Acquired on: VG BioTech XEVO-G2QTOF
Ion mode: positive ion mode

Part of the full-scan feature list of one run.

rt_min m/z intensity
1.77 308.097 3.9e2
1.77 200.163 5.4e2
1.77 186.956 4.6e2
1.78 183.083 7.4e2
1.78 123.044 4.7e2
1.79 147.043 5.3e2
1.79 319.982 3.6e2
1.79 113.963 4.7e2
1.80 175.087 5.1e2
1.80 308.095 6.0e2
1.80 170.045 3.6e2
1.82 138.091 5.6e2
1.82 242.139 5.4e2
1.82 200.162 5.8e2
1.82 176.091 4.1e2
1.83 142.122 4.7e2
1.84 186.957 5.0e2
1.85 128.950 8.6e2
1.86 308.091 5.3e2
1.86 268.104 1.0e3
1.87 182.984 4.1e2
1.87 202.951 8.5e2
1.88 237.088 4.0e2
1.88 198.150 4.4e2
1.90 241.155 5.2e2
1.91 186.076 4.2e2
1.92 182.986 3.8e2
1.92 113.960 3.8e2
1.92 259.073 3.9e2
1.92 308.094 3.7e2
1.92 203.183 8.2e2
1.92 186.073 4.6e2
1.92 308.089 3.7e2
1.93 152.056 8.2e2
1.93 229.155 4.2e2
1.94 201.167 1.0e3
1.94 241.153 4.5e2
1.95 186.075 5.8e2
1.95 182.985 3.6e2
1.96 142.121 5.7e2
1.96 259.075 3.7e2
1.96 241.156 4.0e2
1.97 229.153 5.9e2
1.97 476.123 6.9e2
1.97 237.087 3.8e2
1.98 113.964 4.0e2
1.98 202.954 5.7e2
1.99 186.956 6.1e2
2.00 197.079 3.9e2
2.00 181.092 5.2e2
2.01 186.955 3.6e2
2.01 141.958 7.9e2
2.02 129.018 5.7e2
2.02 175.086 8.0e2
2.03 120.080 4.0e2
2.03 163.086 1.0e3
2.03 169.977 4.7e2
2.04 202.951 8.0e2
2.05 318.042 3.7e2
2.05 120.082 4.4e2
2.05 306.100 6.6e2
2.05 152.079 4.5e2
2.06 233.983 4.2e2
2.06 145.049 4.1e2
2.06 182.983 4.0e2
2.06 166.086 8.8e2
2.07 303.084 6.9e2
2.07 318.039 5.1e2
2.08 474.103 3.6e2
2.08 129.017 4.9e2
2.09 111.019 3.6e2
2.11 303.085 5.4e2
2.11 209.044 7.1e2
2.12 409.051 3.8e2
2.13 271.074 1.0e3
2.13 88.112 5.7e2
2.13 131.069 4.3e2
2.13 371.098 5.1e2
2.13 345.147 4.2e2
2.14 411.066 5.3e2
2.14 150.073 5.0e2
2.14 293.114 4.0e2
2.14 353.087 1.0e3
2.14 182.985 4.2e2
2.14 458.205 4.6e2
2.15 311.125 5.0e2
2.15 426.018 6.3e2
2.15 127.070 9.2e2
2.15 605.231 3.7e2
2.16 271.072 7.1e2
2.16 460.210 4.0e2
2.16 311.129 3.6e2
2.16 458.197 6.2e2
2.16 356.105 7.3e2
2.16 411.076 8.2e2
2.17 179.033 7.1e2
2.17 798.122 3.8e2
2.17 354.093 6.5e2
2.17 190.107 4.0e2
2.17 179.036 7.0e2
2.17 197.044 6.8e2
2.17 313.090 4.3e2
2.17 137.023 3.7e2
2.17 467.051 1.1e3
2.17 388.125 7.4e2
2.18 158.001 4.2e2
2.18 409.053 6.7e2
2.18 321.096 4.9e2
2.18 202.951 5.9e2
2.18 354.089 4.3e2
2.18 161.023 4.1e2
2.19 373.112 5.7e2
2.19 129.053 4.5e2
2.19 416.155 3.8e2
2.19 426.024 7.2e2
2.19 356.105 7.1e2
2.19 181.050 6.5e2
2.19 157.048 4.5e2
2.20 467.049 9.2e2
2.20 147.064 3.9e2
2.20 139.038 7.0e2
2.20 356.112 7.5e2
2.20 409.061 4.5e2
2.21 373.109 6.0e2
2.21 252.141 6.4e2
2.21 409.054 4.1e2
2.21 129.016 4.0e2
2.22 247.129 9.5e2
2.22 411.061 6.4e2
2.23 141.955 4.4e2
2.23 258.133 5.2e2
2.23 157.049 4.4e2
2.24 111.020 3.7e2
2.24 202.952 5.7e2
2.24 138.054 4.0e2
2.24 186.961 3.6e2
2.24 169.976 4.3e2
2.24 138.056 3.7e2
2.25 181.050 5.0e2
2.25 157.052 3.6e2
2.25 157.048 5.0e2
2.25 373.114 6.7e2
2.26 147.065 4.4e2
2.26 149.023 3.8e2
2.26 538.192 8.2e2
2.27 138.093 4.9e2
2.27 103.055 4.1e2
2.27 209.093 6.7e2
2.27 536.182 5.0e2
2.27 192.067 5.9e2
2.28 202.951 6.5e2
2.28 192.064 3.9e2
2.28 158.003 3.8e2
2.28 103.053 4.1e2
2.28 361.140 6.7e2
2.28 138.091 6.3e2
2.29 121.064 9.0e2
2.29 103.055 4.7e2
2.30 197.081 5.1e2
2.30 171.993 4.6e2
2.30 361.134 4.6e2
2.31 237.086 5.3e2
2.32 202.952 7.2e2
2.32 168.066 4.5e2
2.34 186.956 5.9e2
2.35 169.977 5.7e2
2.36 158.080 4.8e2
2.36 359.090 4.1e2
2.37 128.950 8.5e2
2.37 202.951 6.3e2
2.37 171.992 4.5e2
2.37 483.193 7.9e2
2.38 483.202 7.1e2
2.39 221.092 6.0e2
2.39 385.113 6.3e2
2.39 371.091 4.3e2
2.39 467.049 4.4e2
2.40 373.113 1.0e3
2.40 175.057 3.6e2
2.40 129.055 4.6e2
2.41 169.048 5.1e2
2.41 139.038 5.5e2
2.42 184.094 3.6e2
2.42 202.108 8.3e2
2.42 166.088 4.1e2
2.42 139.041 5.1e2
2.42 184.098 4.5e2
2.42 166.085 4.1e2
2.42 202.105 8.9e2
2.43 252.143 7.9e2
2.43 153.054 4.8e2
2.43 467.043 4.0e2
2.43 171.993 3.8e2
2.44 202.948 4.4e2
2.44 426.026 3.6e2
2.44 467.052 4.7e2
2.44 252.140 8.5e2
2.44 157.049 6.1e2
2.45 163.039 5.8e2
2.45 252.144 5.6e2
2.46 283.162 5.1e2
2.46 709.203 3.9e2
2.46 139.040 4.2e2
2.46 153.052 4.1e2
2.46 517.159 4.9e2
2.46 158.002 4.2e2
2.46 467.058 6.7e2
2.46 155.034 4.7e2
2.46 158.081 8.4e2
2.46 153.056 4.3e2
2.46 203.139 1.0e3
2.46 202.950 6.4e2
2.47 517.154 5.5e2
2.47 175.060 6.2e2
2.47 139.038 5.4e2
2.47 193.071 7.9e2
2.47 371.094 9.9e2
2.47 151.038 3.6e2
2.48 283.165 6.1e2
2.48 283.170 6.8e2
2.48 110.018 4.5e2
2.48 337.089 3.9e2
2.49 111.019 4.4e2
2.50 169.979 5.7e2
2.50 158.003 4.7e2
2.50 235.145 5.6e2
2.50 182.985 3.9e2
2.54 186.956 6.5e2
2.55 113.963 3.9e2
2.55 202.952 5.9e2
2.55 258.134 5.7e2
2.55 153.054 1.0e3
2.55 169.974 5.9e2
2.55 194.060 3.9e2
2.55 137.060 4.6e2
2.56 171.993 5.4e2
2.56 213.074 4.6e2
2.56 212.068 3.9e2
2.57 335.114 5.6e2
2.57 195.065 9.3e2
2.57 139.038 8.4e2
2.58 335.108 6.5e2
2.58 169.978 5.6e2
2.58 354.007 3.8e2
2.58 135.101 5.5e2
2.58 105.070 3.7e2
2.59 342.212 5.7e2
2.59 141.961 4.7e2
2.60 186.956 6.4e2
2.60 158.002 5.0e2
2.60 168.065 4.5e2
2.61 182.984 5.1e2
2.61 202.948 3.6e2
2.61 171.990 4.4e2
2.64 111.022 3.6e2
2.64 239.150 5.6e2
2.64 202.952 5.4e2
2.65 736.154 7.7e2
2.65 519.151 4.3e2
2.65 708.199 6.7e2
2.65 724.220 4.1e2
2.65 182.987 3.6e2
2.65 735.142 5.1e2
2.65 745.125 3.6e2
2.66 724.204 7.8e2
2.66 726.216 4.6e2
2.66 737.161 4.3e2
2.66 518.138 1.0e3
2.66 137.059 8.8e2
2.66 1418.401 4.4e2
2.66 747.149 4.3e2
2.66 659.163 3.8e2
2.66 1416.383 6.9e2
2.66 1417.350 5.1e2
2.66 500.130 4.6e2
2.66 1414.359 3.9e2
2.66 239.150 5.0e2
2.66 762.110 4.1e2
2.66 804.122 3.8e2
2.67 736.158 9.5e2
2.67 1417.406 7.3e2
2.67 533.130 5.5e2
2.67 801.116 5.0e2
2.67 469.120 4.5e2
2.67 659.173 4.0e2
2.67 224.129 9.0e2
2.67 1413.343 5.4e2
2.67 531.115 3.7e2
2.67 712.211 4.9e2
2.67 736.652 4.5e2
2.67 1415.370 1.1e3
2.67 735.148 1.0e3
2.67 724.198 7.4e2
2.67 141.958 6.7e2
2.67 1090.258 4.0e2
2.67 734.144 3.8e2
2.68 342.068 6.6e2
2.68 723.189 4.3e2
2.68 164.044 5.1e2
2.68 659.153 4.8e2
2.68 691.195 4.0e2
2.68 803.122 9.0e2
2.68 223.132 6.3e2
2.68 1414.362 4.6e2
2.68 223.136 5.5e2
2.68 164.042 5.3e2
2.68 745.139 5.5e2
2.68 469.113 6.0e2
2.68 721.167 4.4e2
2.68 801.135 4.1e2
2.69 724.213 6.8e2
2.69 248.128 4.9e2
2.69 747.148 4.3e2
2.69 736.663 3.8e2
2.69 1089.753 3.6e2
2.69 805.152 4.6e2
2.69 1468.300 4.2e2
2.69 763.123 4.1e2
2.69 169.980 3.7e2
2.69 734.646 6.0e2
2.70 723.175 6.2e2
2.70 745.135 4.2e2
2.70 724.187 5.0e2
2.70 735.645 5.1e2
2.70 659.155 4.4e2
2.70 295.056 3.8e2
2.70 804.148 5.9e2
2.71 147.044 7.6e2
2.71 164.043 3.7e2
2.71 529.092 3.7e2
2.72 165.054 6.7e2
2.72 659.165 4.8e2
2.72 803.146 8.7e2
2.72 804.131 4.4e2
2.72 169.977 5.1e2
2.72 186.955 5.0e2
2.72 242.136 6.2e2
2.73 169.049 9.2e2
2.73 449.196 6.7e2
2.74 341.063 7.4e2
2.74 518.128 4.1e2
2.74 207.136 4.0e2
2.74 801.128 3.8e2
2.74 499.123 3.6e2
2.74 711.197 6.8e2
2.74 809.106 3.6e2
2.74 186.958 5.5e2
2.74 736.653 3.7e2
2.75 706.162 1.0e3
2.75 202.950 5.5e2
2.75 402.573 7.2e2
2.75 518.144 6.1e2
2.75 207.140 4.6e2
2.75 726.220 8.3e2
2.75 809.115 7.2e2
2.75 762.110 7.7e2
2.76 516.118 5.3e2
2.76 166.085 4.2e2
2.76 747.157 6.8e2
2.76 487.125 4.1e2
2.76 166.087 4.3e2
2.76 736.156 6.2e2
2.76 402.575 1.0e3
2.76 110.020 6.9e2
2.77 660.172 4.3e2
2.77 158.002 3.8e2
2.77 735.655 5.2e2
2.77 295.060 6.5e2
2.77 403.079 4.6e2
2.77 804.145 4.5e2
2.77 762.089 4.2e2
2.77 273.061 1.0e3
2.77 726.226 9.2e2
2.77 806.108 5.2e2
2.77 718.122 4.6e2
2.77 734.641 3.9e2
2.78 736.164 6.0e2
2.78 182.987 4.6e2
2.78 761.107 4.0e2
2.78 660.158 3.7e2
2.78 723.181 5.1e2
2.78 706.186 4.1e2
2.78 533.127 3.6e2
2.78 518.137 9.0e2
2.78 727.208 5.7e2
2.78 175.059 3.7e2
2.78 487.129 5.1e2
2.79 803.132 8.9e2
2.79 660.174 6.0e2
2.79 447.114 4.6e2
2.79 403.079 4.4e2
2.79 382.063 4.0e2
2.79 111.020 4.0e2
2.79 186.955 4.6e2
2.79 726.241 3.7e2
2.79 351.139 4.5e2
2.79 801.123 4.1e2
2.79 356.107 3.8e2
2.79 808.126 7.9e2
2.79 736.152 3.7e2
